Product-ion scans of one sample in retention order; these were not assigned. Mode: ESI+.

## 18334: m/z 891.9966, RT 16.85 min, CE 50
110.071 ... 100; 120.081 ... 31; 129.102 ... 22; 185.168 ... 13

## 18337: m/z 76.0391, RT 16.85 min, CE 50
76.039 ... 100; 45.404 ... 60; 44.685 ... 51

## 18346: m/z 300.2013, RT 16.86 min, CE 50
135.718 ... 100; 192.987 ... 99; 67.221 ... 97; 137.358 ... 95; 250.047 ... 94; 60.061 ... 89; 56.119 ... 87; 51.838 ... 84

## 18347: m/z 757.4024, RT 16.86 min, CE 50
110.072 ... 100; 84.081 ... 74; 120.081 ... 43; 86.096 ... 42; 193.781 ... 29; 576.759 ... 27; 85.865 ... 26

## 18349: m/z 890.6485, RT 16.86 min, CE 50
410.714 ... 100; 630.372 ... 88

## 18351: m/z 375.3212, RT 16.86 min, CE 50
124.490 ... 100; 212.077 ... 91; 59.387 ... 90; 96.887 ... 90; 64.698 ... 88; 74.274 ... 81; 81.596 ... 77

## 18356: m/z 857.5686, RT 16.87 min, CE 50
682.626 ... 100

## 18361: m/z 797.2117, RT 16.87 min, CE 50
607.575 ... 100; 661.734 ... 99; 543.553 ... 99

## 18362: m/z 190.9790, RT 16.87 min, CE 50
105.963 ... 100; 100.317 ... 39; 49.545 ... 38; 136.589 ... 36; 57.589 ... 36; 75.542 ... 35; 67.255 ... 35; 113.504 ... 31

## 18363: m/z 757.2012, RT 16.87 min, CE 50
110.071 ... 100; 84.081 ... 70; 86.097 ... 64; 129.102 ... 44; 754.303 ... 37; 272.281 ... 36; 477.381 ... 34; 254.026 ... 32; 104.975 ... 29; 242.847 ... 28; 125.139 ... 28

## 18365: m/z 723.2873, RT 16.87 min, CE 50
110.071 ... 100; 632.445 ... 59; 359.413 ... 56; 121.055 ... 56

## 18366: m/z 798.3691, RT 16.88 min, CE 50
110.071 ... 100; 120.081 ... 63; 84.081 ... 43; 86.096 ... 41; 163.007 ... 31; 692.963 ... 30; 428.719 ... 28; 324.015 ... 28; 143.105 ... 25

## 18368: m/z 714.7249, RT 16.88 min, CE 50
508.348 ... 100; 451.330 ... 90

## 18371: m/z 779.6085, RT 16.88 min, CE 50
913.902 ... 100; 805.117 ... 87; 855.030 ... 86; 971.227 ... 80; 1461.968 ... 80

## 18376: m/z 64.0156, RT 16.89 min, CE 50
45.962 ... 100; 51.468 ... 97; 57.802 ... 97; 58.997 ... 92; 43.500 ... 92; 40.672 ... 92; 43.779 ... 91; 55.342 ... 91; 51.381 ... 91; 43.368 ... 88; 45.479 ... 88; 49.235 ... 87; 40.091 ... 86; 51.190 ... 86; 41.147 ... 85; 44.276 ... 84; 57.788 ... 84; 59.754 ... 84; 45.061 ... 83; 45.001 ... 79; 40.916 ... 78; 55.997 ... 69

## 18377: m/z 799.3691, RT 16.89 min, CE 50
797.573 ... 100; 688.683 ... 75; 514.585 ... 71

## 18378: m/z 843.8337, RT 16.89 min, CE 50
5034.526 ... 100; 5215.695 ... 89; 1590.060 ... 66

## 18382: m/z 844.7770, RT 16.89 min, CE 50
110.071 ... 100; 120.081 ... 43; 129.102 ... 22; 617.430 ... 17

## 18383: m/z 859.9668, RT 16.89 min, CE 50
517.894 ... 100; 544.124 ... 95; 586.743 ... 88

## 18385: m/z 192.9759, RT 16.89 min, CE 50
107.808 ... 100; 69.682 ... 99; 94.416 ... 99; 44.366 ... 96; 47.665 ... 96; 58.735 ... 87; 54.134 ... 85; 70.549 ... 81; 138.861 ... 79; 54.853 ... 78

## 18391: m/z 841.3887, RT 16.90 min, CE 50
542.492 ... 100; 800.771 ... 99

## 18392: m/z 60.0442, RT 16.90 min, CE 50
60.044 ... 100; 43.018 ... 34; 42.034 ... 2; 45.057 ... 1

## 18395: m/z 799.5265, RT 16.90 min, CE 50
416.796 ... 100

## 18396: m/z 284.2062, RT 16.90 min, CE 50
68.797 ... 100; 99.135 ... 99; 53.248 ... 99; 222.428 ... 89; 120.777 ... 86; 64.747 ... 84; 136.515 ... 82

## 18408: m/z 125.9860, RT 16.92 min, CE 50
108.045 ... 100; 67.946 ... 74; 107.102 ... 69

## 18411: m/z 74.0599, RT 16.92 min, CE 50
46.065 ... 100; 74.060 ... 9

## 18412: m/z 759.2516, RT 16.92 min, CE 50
5238.516 ... 100; 772.622 ... 67

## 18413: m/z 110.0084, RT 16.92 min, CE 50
46.012 ... 100; 88.118 ... 99; 94.039 ... 93

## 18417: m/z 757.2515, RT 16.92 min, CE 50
110.071 ... 100; 84.081 ... 64; 129.103 ... 32; 120.081 ... 24

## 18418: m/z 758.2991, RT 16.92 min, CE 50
94.112 ... 100; 110.072 ... 99; 198.003 ... 81; 104.975 ... 78; 646.003 ... 73

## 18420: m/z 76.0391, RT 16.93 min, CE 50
76.039 ... 100; 46.410 ... 45; 45.311 ... 43

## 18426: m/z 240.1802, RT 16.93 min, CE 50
85.304 ... 100; 166.854 ... 94; 61.911 ... 87

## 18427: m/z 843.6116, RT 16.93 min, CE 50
557.535 ... 100

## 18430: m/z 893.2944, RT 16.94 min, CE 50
727.385 ... 100

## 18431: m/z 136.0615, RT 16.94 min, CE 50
136.062 ... 100; 119.036 ... 16; 131.334 ... 13; 62.956 ... 13; 72.518 ... 13; 44.324 ... 12; 124.438 ... 12; 43.148 ... 11; 128.685 ... 11; 48.110 ... 11

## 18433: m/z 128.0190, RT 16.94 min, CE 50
82.065 ... 100; 41.507 ... 35; 61.249 ... 34; 55.684 ... 34; 59.832 ... 34; 44.451 ... 33

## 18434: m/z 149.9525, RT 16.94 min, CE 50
68.062 ... 100; 82.981 ... 98; 46.991 ... 95

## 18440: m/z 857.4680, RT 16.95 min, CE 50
726.428 ... 100

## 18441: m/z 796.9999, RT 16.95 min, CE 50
744.218 ... 100; 523.588 ... 100; 547.713 ... 100; 553.297 ... 96; 710.388 ... 95; 642.157 ... 91; 717.038 ... 90; 657.663 ... 86; 700.182 ... 86; 741.981 ... 86; 476.165 ... 85; 655.549 ... 85; 792.001 ... 83; 448.275 ... 81; 515.004 ... 77; 782.618 ... 77; 406.499 ... 76; 588.523 ... 75; 515.212 ... 73; 686.713 ... 72

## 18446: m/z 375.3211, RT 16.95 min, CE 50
61.906 ... 100; 62.718 ... 98; 57.819 ... 94; 316.609 ... 92

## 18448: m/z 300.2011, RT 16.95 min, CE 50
228.420 ... 100; 61.664 ... 62; 83.935 ... 59; 50.335 ... 58; 68.938 ... 58; 171.983 ... 56; 62.356 ... 53

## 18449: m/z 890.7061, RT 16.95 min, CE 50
775.138 ... 100; 759.674 ... 94

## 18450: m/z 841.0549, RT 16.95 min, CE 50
787.138 ... 100; 466.789 ... 94; 629.800 ... 83; 526.556 ... 83; 400.165 ... 82; 666.188 ... 79; 782.816 ... 79; 417.340 ... 78; 523.437 ... 77; 558.812 ... 76; 808.278 ... 76; 404.532 ... 75; 504.335 ... 75; 739.058 ... 74; 737.184 ... 73

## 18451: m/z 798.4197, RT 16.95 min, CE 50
110.071 ... 100; 84.081 ... 61; 120.081 ... 54; 86.096 ... 44; 171.117 ... 27

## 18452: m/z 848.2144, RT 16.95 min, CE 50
110.071 ... 100; 145.707 ... 38; 186.094 ... 38; 122.820 ... 37; 120.081 ... 37

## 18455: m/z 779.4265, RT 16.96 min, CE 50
546.302 ... 100

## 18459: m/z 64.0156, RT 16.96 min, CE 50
58.382 ... 100; 44.428 ... 82

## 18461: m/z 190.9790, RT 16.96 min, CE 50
105.963 ... 100; 98.173 ... 36; 61.038 ... 32; 60.444 ... 32; 80.536 ... 31; 53.808 ... 31; 65.427 ... 30

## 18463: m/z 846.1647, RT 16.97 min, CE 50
110.071 ... 100; 129.103 ... 44; 464.923 ... 25; 198.926 ... 25; 546.526 ... 24; 110.878 ... 22; 234.100 ... 22; 580.198 ... 21

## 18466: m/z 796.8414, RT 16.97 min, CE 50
592.281 ... 100; 758.979 ... 96; 657.403 ... 94; 611.809 ... 93; 543.817 ... 88; 756.909 ... 88; 431.790 ... 87; 414.838 ... 87; 582.912 ... 79; 587.736 ... 79; 437.193 ... 76; 532.523 ... 76; 456.851 ... 75; 779.975 ... 73; 634.322 ... 71; 412.729 ... 66; 659.966 ... 66

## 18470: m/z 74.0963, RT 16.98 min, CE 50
74.096 ... 100; 46.065 ... 10

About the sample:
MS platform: Thermo Orbitrap Exploris 240
Run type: pooled QC
This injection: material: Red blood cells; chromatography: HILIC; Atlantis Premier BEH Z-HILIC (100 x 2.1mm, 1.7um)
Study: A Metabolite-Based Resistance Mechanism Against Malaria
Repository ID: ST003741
